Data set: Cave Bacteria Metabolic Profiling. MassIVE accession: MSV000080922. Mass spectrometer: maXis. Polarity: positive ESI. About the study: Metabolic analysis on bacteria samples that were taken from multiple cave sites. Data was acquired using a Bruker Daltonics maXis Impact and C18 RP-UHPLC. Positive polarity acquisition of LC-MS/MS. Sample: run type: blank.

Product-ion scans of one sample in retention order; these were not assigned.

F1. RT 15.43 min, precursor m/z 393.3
mass 393.3 | y 160
mass 393.2 | y 1000
mass 391.3 | y 202
mass 212.0 | y 125
mass 185.0 | y 129
mass 175.0 | y 148
mass 172.1 | y 152
mass 152.6 | y 158
mass 149.0 | y 131
mass 127.0 | y 198

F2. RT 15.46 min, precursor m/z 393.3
mass 393.3 | y 128
mass 393.2 | y 1000
mass 346.4 | y 112
mass 290.1 | y 121
mass 269.0 | y 111
mass 175.0 | y 123
mass 156.0 | y 139
mass 136.1 | y 123
mass 122.9 | y 121
mass 121.0 | y 118

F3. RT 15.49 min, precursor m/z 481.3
mass 481.3 | y 1000
mass 470.3 | y 62
mass 436.8 | y 57
mass 405.2 | y 72
mass 387.8 | y 77
mass 268.9 | y 61
mass 213.1 | y 57
mass 189.0 | y 56
mass 183.0 | y 57
mass 179.0 | y 61

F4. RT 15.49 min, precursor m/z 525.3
mass 525.3 | y 1000
mass 523.3 | y 87
mass 441.8 | y 87
mass 396.9 | y 80
mass 365.0 | y 82
mass 337.1 | y 95
mass 236.1 | y 86
mass 162.9 | y 92
mass 160.0 | y 82
mass 142.2 | y 85

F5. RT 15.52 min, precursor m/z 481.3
mass 481.3 | y 1000
mass 479.3 | y 61
mass 479.2 | y 62
mass 222.0 | y 65
mass 205.0 | y 63
mass 203.1 | y 60
mass 184.9 | y 91
mass 172.1 | y 109
mass 157.6 | y 71
mass 129.0 | y 64

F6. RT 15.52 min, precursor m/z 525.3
mass 525.4 | y 102
mass 525.3 | y 1000
mass 463.3 | y 73
mass 379.1 | y 73
mass 335.2 | y 77
mass 282.9 | y 78
mass 196.9 | y 72
mass 130.1 | y 73
mass 129.0 | y 81
mass 101.1 | y 78

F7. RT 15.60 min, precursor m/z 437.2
mass 437.2 | y 1000
mass 405.1 | y 88
mass 279.0 | y 94
mass 206.0 | y 91
mass 190.1 | y 91
mass 185.0 | y 89
mass 165.0 | y 102
mass 151.9 | y 91
mass 149.0 | y 99
mass 142.0 | y 91

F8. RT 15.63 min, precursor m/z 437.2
mass 437.2 | y 1000
mass 434.4 | y 102
mass 347.2 | y 107
mass 305.9 | y 100
mass 303.1 | y 100
mass 300.1 | y 116
mass 188.0 | y 104
mass 172.1 | y 105
mass 159.1 | y 119
mass 96.3 | y 97

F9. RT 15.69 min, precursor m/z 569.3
mass 569.3 | y 1000
mass 388.8 | y 164
mass 384.7 | y 147
mass 339.5 | y 186
mass 311.2 | y 154
mass 248.1 | y 167
mass 226.9 | y 159
mass 178.9 | y 181
mass 163.1 | y 157
mass 134.0 | y 157

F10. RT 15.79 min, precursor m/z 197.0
mass 170.0 | y 131
mass 157.0 | y 124
mass 154.1 | y 136
mass 154.0 | y 223
mass 153.0 | y 136
mass 148.1 | y 139
mass 135.0 | y 1000
mass 102.9 | y 121
mass 101.9 | y 164
mass 70.6 | y 121

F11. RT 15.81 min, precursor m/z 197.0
mass 163.9 | y 164
mass 153.0 | y 238
mass 151.0 | y 214
mass 137.0 | y 142
mass 135.0 | y 1000
mass 110.0 | y 242
mass 102.9 | y 364
mass 101.9 | y 156
mass 95.1 | y 180
mass 94.9 | y 154

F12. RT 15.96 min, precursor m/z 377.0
mass 212.9 | y 188
mass 197.0 | y 297
mass 178.9 | y 482
mass 153.0 | y 196
mass 151.0 | y 180
mass 146.9 | y 253
mass 144.9 | y 222
mass 143.0 | y 221
mass 137.0 | y 203
mass 135.0 | y 1000

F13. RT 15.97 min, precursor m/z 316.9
mass 214.9 | y 124
mass 212.9 | y 134
mass 208.9 | y 120
mass 194.9 | y 182
mass 185.9 | y 117
mass 181.0 | y 385
mass 178.9 | y 132
mass 164.0 | y 161
mass 163.0 | y 1000
mass 135.0 | y 123

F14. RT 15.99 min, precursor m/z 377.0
mass 274.9 | y 172
mass 230.9 | y 174
mass 197.0 | y 223
mass 178.9 | y 565
mass 165.0 | y 208
mass 163.0 | y 178
mass 153.0 | y 266
mass 144.9 | y 184
mass 143.0 | y 195
mass 135.0 | y 1000

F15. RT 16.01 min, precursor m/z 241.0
mass 183.0 | y 107
mass 181.0 | y 640
mass 164.0 | y 139
mass 163.0 | y 1000
mass 153.0 | y 122
mass 139.5 | y 89
mass 135.0 | y 209
mass 135.0 | y 114
mass 117.0 | y 124
mass 102.9 | y 98

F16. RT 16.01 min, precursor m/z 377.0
mass 274.9 | y 230
mass 254.9 | y 189
mass 230.9 | y 265
mass 197.0 | y 203
mass 178.9 | y 498
mass 153.0 | y 256
mass 144.9 | y 237
mass 143.0 | y 249
mass 137.0 | y 194
mass 135.0 | y 1000

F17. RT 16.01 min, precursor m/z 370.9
mass 276.5 | y 235
mass 258.5 | y 217
mass 250.9 | y 573
mass 232.9 | y 343
mass 214.9 | y 530
mass 178.9 | y 378
mass 143.0 | y 215
mass 135.0 | y 1000
mass 133.0 | y 343
mass 101.1 | y 217

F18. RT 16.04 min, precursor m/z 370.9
mass 310.9 | y 246
mass 297.5 | y 250
mass 250.9 | y 513
mass 248.9 | y 313
mass 232.9 | y 548
mass 214.9 | y 568
mass 197.0 | y 459
mass 186.9 | y 333
mass 178.9 | y 552
mass 135.0 | y 1000

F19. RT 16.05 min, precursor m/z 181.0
mass 159.0 | y 131
mass 142.0 | y 347
mass 137.0 | y 229
mass 135.0 | y 206
mass 128.9 | y 154
mass 119.9 | y 169
mass 114.0 | y 258
mass 102.9 | y 190
mass 98.0 | y 1000
mass 78.8 | y 121

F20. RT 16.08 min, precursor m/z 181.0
mass 169.0 | y 148
mass 142.0 | y 277
mass 135.0 | y 109
mass 128.9 | y 124
mass 118.9 | y 117
mass 114.0 | y 190
mass 105.0 | y 125
mass 100.9 | y 190
mass 98.0 | y 1000
mass 78.5 | y 118

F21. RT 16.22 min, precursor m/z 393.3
mass 393.2 | y 1000
mass 297.5 | y 391
mass 256.9 | y 333
mass 238.9 | y 398
mass 230.9 | y 289
mass 212.9 | y 538
mass 194.9 | y 333
mass 178.9 | y 359
mass 163.0 | y 293
mass 135.0 | y 528

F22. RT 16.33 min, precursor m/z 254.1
mass 197.0 | y 107
mass 194.9 | y 121
mass 178.9 | y 319
mass 178.9 | y 138
mass 176.9 | y 127
mass 163.9 | y 148
mass 153.0 | y 162
mass 151.0 | y 201
mass 135.0 | y 1000
mass 133.0 | y 160

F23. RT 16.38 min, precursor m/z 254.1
mass 178.9 | y 152
mass 176.9 | y 179
mass 172.1 | y 177
mass 163.9 | y 163
mass 161.9 | y 269
mass 151.0 | y 228
mass 135.0 | y 1000
mass 134.0 | y 158
mass 133.0 | y 406
mass 120.9 | y 178

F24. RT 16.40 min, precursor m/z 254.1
mass 197.0 | y 183
mass 179.9 | y 121
mass 179.0 | y 241
mass 178.9 | y 189
mass 176.9 | y 377
mass 161.9 | y 280
mass 153.0 | y 200
mass 135.0 | y 1000
mass 133.0 | y 191
mass 100.5 | y 117

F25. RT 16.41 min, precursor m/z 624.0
mass 624.0 | y 29
mass 622.0 | y 1000
mass 558.0 | y 48
mass 540.0 | y 135
mass 478.0 | y 46
mass 476.0 | y 33
mass 456.0 | y 24
mass 414.0 | y 27
mass 394.0 | y 31
mass 332.0 | y 30

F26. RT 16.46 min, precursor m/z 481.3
mass 481.3 | y 1000
mass 405.2 | y 110
mass 359.2 | y 117
mass 341.3 | y 110
mass 322.4 | y 110
mass 297.9 | y 126
mass 194.9 | y 128
mass 181.0 | y 107
mass 139.1 | y 110
mass 120.1 | y 115

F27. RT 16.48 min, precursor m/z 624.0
mass 624.0 | y 31
mass 622.0 | y 1000
mass 558.0 | y 57
mass 541.0 | y 29
mass 540.0 | y 164
mass 478.0 | y 64
mass 476.0 | y 32
mass 456.0 | y 38
mass 414.0 | y 23
mass 394.0 | y 57

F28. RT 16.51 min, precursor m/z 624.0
mass 624.0 | y 39
mass 622.0 | y 1000
mass 558.0 | y 63
mass 541.0 | y 36
mass 540.0 | y 171
mass 478.0 | y 61
mass 476.0 | y 34
mass 456.0 | y 32
mass 394.0 | y 56
mass 332.0 | y 31

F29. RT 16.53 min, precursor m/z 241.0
mass 199.0 | y 183
mass 181.0 | y 550
mass 166.0 | y 176
mass 163.0 | y 135
mass 163.0 | y 1000
mass 159.0 | y 117
mass 158.1 | y 117
mass 153.0 | y 166
mass 135.0 | y 166
mass 108.0 | y 130

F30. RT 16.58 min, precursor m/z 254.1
mass 178.9 | y 395
mass 176.9 | y 195
mass 172.1 | y 250
mass 153.0 | y 273
mass 151.0 | y 161
mass 135.0 | y 1000
mass 133.0 | y 145
mass 130.1 | y 145
mass 129.0 | y 146
mass 123.3 | y 141

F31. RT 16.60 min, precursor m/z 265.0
mass 220.2 | y 94
mass 186.9 | y 310
mass 163.0 | y 93
mass 159.0 | y 198
mass 152.0 | y 112
mass 144.9 | y 297
mass 143.0 | y 1000
mass 135.0 | y 156
mass 123.5 | y 101
mass 107.0 | y 96

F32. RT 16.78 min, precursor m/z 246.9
mass 186.9 | y 374
mass 171.9 | y 417
mass 170.9 | y 299
mass 169.0 | y 227
mass 168.9 | y 546
mass 166.9 | y 190
mass 155.9 | y 186
mass 153.9 | y 1000
mass 117.9 | y 171
mass 90.9 | y 171

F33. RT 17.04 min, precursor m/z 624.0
mass 622.0 | y 1000
mass 558.0 | y 54
mass 541.0 | y 24
mass 540.0 | y 148
mass 478.0 | y 53
mass 456.0 | y 42
mass 414.0 | y 29
mass 394.0 | y 35
mass 332.0 | y 27
mass 289.9 | y 28

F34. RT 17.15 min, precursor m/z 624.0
mass 622.0 | y 1000
mass 558.0 | y 62
mass 541.0 | y 26
mass 540.0 | y 149
mass 478.0 | y 76
mass 476.0 | y 48
mass 456.0 | y 42
mass 414.0 | y 37
mass 394.0 | y 45
mass 332.0 | y 31

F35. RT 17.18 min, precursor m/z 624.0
mass 622.0 | y 1000
mass 558.0 | y 59
mass 540.0 | y 148
mass 478.0 | y 70
mass 476.0 | y 55
mass 456.0 | y 31
mass 416.0 | y 41
mass 414.0 | y 36
mass 394.0 | y 49
mass 332.0 | y 37

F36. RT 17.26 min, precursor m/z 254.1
mass 197.0 | y 216
mass 178.9 | y 140
mass 176.9 | y 123
mass 153.0 | y 209
mass 152.0 | y 125
mass 151.0 | y 340
mass 135.0 | y 1000
mass 134.0 | y 146
mass 133.0 | y 195
mass 132.9 | y 137

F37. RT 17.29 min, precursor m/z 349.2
mass 349.2 | y 1000
mass 307.5 | y 111
mass 273.9 | y 118
mass 246.9 | y 128
mass 240.9 | y 165
mass 168.1 | y 119
mass 151.0 | y 121
mass 146.9 | y 152
mass 135.0 | y 116
mass 116.0 | y 131

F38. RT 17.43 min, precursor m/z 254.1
mass 197.0 | y 188
mass 194.9 | y 169
mass 172.1 | y 247
mass 161.9 | y 210
mass 153.0 | y 389
mass 150.9 | y 136
mass 135.0 | y 1000
mass 133.0 | y 195
mass 132.9 | y 142
mass 119.9 | y 140

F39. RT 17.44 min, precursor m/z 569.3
mass 569.4 | y 77
mass 569.3 | y 1000
mass 567.3 | y 41
mass 559.7 | y 33
mass 460.0 | y 46
mass 367.9 | y 33
mass 172.1 | y 50
mass 163.0 | y 38
mass 130.1 | y 32
mass 51.5 | y 35

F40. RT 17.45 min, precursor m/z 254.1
mass 178.9 | y 124
mass 178.9 | y 127
mass 172.1 | y 222
mass 169.0 | y 127
mass 163.0 | y 133
mass 161.9 | y 143
mass 153.0 | y 172
mass 135.0 | y 1000
mass 133.0 | y 127
mass 102.9 | y 126

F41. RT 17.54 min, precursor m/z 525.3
mass 525.4 | y 134
mass 525.4 | y 97
mass 525.3 | y 1000
mass 488.2 | y 88
mass 375.8 | y 101
mass 369.5 | y 101
mass 348.0 | y 89
mass 269.9 | y 106
mass 142.9 | y 93
mass 120.1 | y 92

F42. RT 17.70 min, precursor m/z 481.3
mass 481.3 | y 1000
mass 323.0 | y 131
mass 302.9 | y 119
mass 295.1 | y 108
mass 282.9 | y 126
mass 249.1 | y 126
mass 229.1 | y 162
mass 181.0 | y 159
mass 163.0 | y 117
mass 128.9 | y 109

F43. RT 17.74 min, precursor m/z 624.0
mass 624.0 | y 29
mass 622.0 | y 1000
mass 558.0 | y 49
mass 540.0 | y 134
mass 478.0 | y 66
mass 476.0 | y 30
mass 456.0 | y 37
mass 416.0 | y 30
mass 394.0 | y 57
mass 352.0 | y 29

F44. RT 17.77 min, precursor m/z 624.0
mass 624.0 | y 32
mass 622.0 | y 1000
mass 558.0 | y 44
mass 541.0 | y 27
mass 540.0 | y 116
mass 478.0 | y 53
mass 476.0 | y 47
mass 456.0 | y 33
mass 416.0 | y 29
mass 394.0 | y 41

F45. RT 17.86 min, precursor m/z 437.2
mass 437.2 | y 1000
mass 330.8 | y 124
mass 259.0 | y 138
mass 243.1 | y 121
mass 226.8 | y 124
mass 225.0 | y 121
mass 212.1 | y 269
mass 169.0 | y 135
mass 163.0 | y 143
mass 152.9 | y 196

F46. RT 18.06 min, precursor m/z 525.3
mass 525.3 | y 1000
mass 424.7 | y 82
mass 315.7 | y 87
mass 283.1 | y 76
mass 249.1 | y 79
mass 249.1 | y 85
mass 245.9 | y 78
mass 235.0 | y 88
mass 225.1 | y 92
mass 172.1 | y 139

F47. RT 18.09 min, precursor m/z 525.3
mass 525.3 | y 1000
mass 456.9 | y 91
mass 408.1 | y 93
mass 329.0 | y 91
mass 295.2 | y 93
mass 271.1 | y 92
mass 247.1 | y 106
mass 212.1 | y 99
mass 194.1 | y 91
mass 167.1 | y 109

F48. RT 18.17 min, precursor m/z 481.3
mass 481.3 | y 119
mass 481.3 | y 1000
mass 379.2 | y 131
mass 307.2 | y 108
mass 303.8 | y 103
mass 303.2 | y 119
mass 283.2 | y 102
mass 206.1 | y 114
mass 194.1 | y 109
mass 172.1 | y 142

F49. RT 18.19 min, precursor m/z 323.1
mass 323.1 | y 1000
mass 260.0 | y 159
mass 251.1 | y 269
mass 168.9 | y 164
mass 149.1 | y 115
mass 143.1 | y 126
mass 117.1 | y 119
mass 105.0 | y 126
mass 88.9 | y 126
mass 65.2 | y 110

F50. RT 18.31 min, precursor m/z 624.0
mass 622.0 | y 1000
mass 558.0 | y 40
mass 540.0 | y 140
mass 478.0 | y 67
mass 476.0 | y 59
mass 456.0 | y 33
mass 416.0 | y 35
mass 414.0 | y 40
mass 394.0 | y 34
mass 332.0 | y 33

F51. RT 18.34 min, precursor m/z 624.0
mass 624.0 | y 45
mass 622.0 | y 1000
mass 558.0 | y 85
mass 541.0 | y 50
mass 540.0 | y 154
mass 478.0 | y 74
mass 476.0 | y 37
mass 456.0 | y 39
mass 394.0 | y 42
mass 269.9 | y 28

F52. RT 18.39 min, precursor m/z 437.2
mass 437.2 | y 1000
mass 437.2 | y 112
mass 291.2 | y 103
mass 287.9 | y 100
mass 199.0 | y 107
mass 195.1 | y 97
mass 172.1 | y 93
mass 164.9 | y 101
mass 142.1 | y 91
mass 113.8 | y 94

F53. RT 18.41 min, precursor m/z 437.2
mass 437.3 | y 148
mass 437.2 | y 1000
mass 435.2 | y 68
mass 297.0 | y 71
mass 212.1 | y 104
mass 197.7 | y 71
mass 185.0 | y 121
mass 171.0 | y 86
mass 154.0 | y 68
mass 80.6 | y 68

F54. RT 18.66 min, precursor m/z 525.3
mass 525.6 | y 91
mass 525.3 | y 1000
mass 523.6 | y 193
mass 522.6 | y 150
mass 459.7 | y 91
mass 319.2 | y 98
mass 196.4 | y 100
mass 121.0 | y 103
mass 111.0 | y 91
mass 67.0 | y 109

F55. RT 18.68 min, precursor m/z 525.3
mass 525.3 | y 1000
mass 523.6 | y 145
mass 523.3 | y 188
mass 522.6 | y 199
mass 366.2 | y 115
mass 252.9 | y 176
mass 211.1 | y 131
mass 172.1 | y 111
mass 171.1 | y 117
mass 162.1 | y 103

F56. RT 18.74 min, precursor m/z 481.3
mass 481.3 | y 1000
mass 417.5 | y 86
mass 345.2 | y 71
mass 343.2 | y 123
mass 271.2 | y 65
mass 260.0 | y 68
mass 185.9 | y 79
mass 185.1 | y 80
mass 163.1 | y 73
mass 159.6 | y 77

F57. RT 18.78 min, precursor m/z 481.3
mass 481.3 | y 1000
mass 406.9 | y 110
mass 343.2 | y 115
mass 254.9 | y 90
mass 239.0 | y 109
mass 184.9 | y 104
mass 172.1 | y 86
mass 151.7 | y 108
mass 151.1 | y 86
mass 64.1 | y 98

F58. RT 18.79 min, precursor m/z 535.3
mass 535.4 | y 86
mass 535.3 | y 1000
mass 533.4 | y 99
mass 488.4 | y 112
mass 464.8 | y 92
mass 365.2 | y 99
mass 343.3 | y 86
mass 282.3 | y 182
mass 184.9 | y 89
mass 170.1 | y 124

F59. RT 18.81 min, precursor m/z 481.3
mass 481.4 | y 123
mass 481.3 | y 1000
mass 479.4 | y 109
mass 479.3 | y 96
mass 479.2 | y 101
mass 341.2 | y 64
mass 280.1 | y 64
mass 215.1 | y 73
mass 199.9 | y 62
mass 111.0 | y 66

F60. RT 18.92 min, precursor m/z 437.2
mass 437.2 | y 1000
mass 407.5 | y 86
mass 308.6 | y 107
mass 255.1 | y 84
mass 191.0 | y 86
mass 172.1 | y 81
mass 138.7 | y 101
mass 101.9 | y 99
mass 95.1 | y 102
mass 63.3 | y 93
